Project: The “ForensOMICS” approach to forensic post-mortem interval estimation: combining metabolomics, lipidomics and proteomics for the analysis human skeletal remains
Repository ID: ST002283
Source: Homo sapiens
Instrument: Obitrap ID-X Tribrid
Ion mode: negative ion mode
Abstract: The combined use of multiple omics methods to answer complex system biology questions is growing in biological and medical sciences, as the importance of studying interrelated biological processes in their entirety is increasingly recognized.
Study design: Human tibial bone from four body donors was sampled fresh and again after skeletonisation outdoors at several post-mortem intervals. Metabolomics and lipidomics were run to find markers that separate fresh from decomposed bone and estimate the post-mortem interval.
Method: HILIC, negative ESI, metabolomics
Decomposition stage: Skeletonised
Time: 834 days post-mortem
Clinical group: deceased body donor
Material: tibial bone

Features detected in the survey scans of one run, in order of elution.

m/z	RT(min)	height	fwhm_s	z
641.423	2.93	3.6e4	2	-
370.294	2.94	1.9e5	7	-
495.299	2.94	1.8e5	6	1
356.258	2.94	8.6e4	7	1
571.397	2.94	8.6e4	5	1
453.347	2.94	8.3e4	5	-
573.061	2.94	6.1e4	5	-
683.153	2.94	4.9e4	8	-
798.528	2.94	4.8e4	11	-
787.496	2.94	4.7e4	4	-
449.159	2.94	4.5e4	6	-
375.275	2.94	4.1e4	11	-
489.342	2.94	3.8e4	5	-
471.299	2.94	3.5e4	3	-
396.257	2.95	5.2e4	14	-
387.285	2.95	5.2e4	3	1
699.463	2.95	4.8e4	8	1
649.370	2.95	4.6e4	6	-
486.345	2.96	2.0e5	5	-
487.345	2.96	1.2e5	6	-
688.389	2.96	6.9e4	16	1
697.465	2.96	6.9e4	6	-
431.190	2.96	5.1e4	7	1
650.366	2.96	4.8e4	6	-
801.511	2.96	4.2e4	5	-
558.295	2.96	4.1e4	4	-
534.282	2.96	4.0e4	6	-
586.324	2.96	3.8e4	8	-
402.295	2.96	3.8e4	4	-
613.452	2.96	3.7e4	3	-
480.412	2.97	1.7e5	8	-
730.436	2.97	1.4e5	22	-
581.425	2.97	1.2e5	8	-
811.571	2.97	1.1e5	6	1
641.373	2.97	1.1e5	21	-
598.416	2.97	1.0e5	5	1
488.343	2.97	8.9e4	5	-
387.201	2.97	7.9e4	5	-
633.340	2.97	6.7e4	9	-
606.322	2.97	6.2e4	9	-
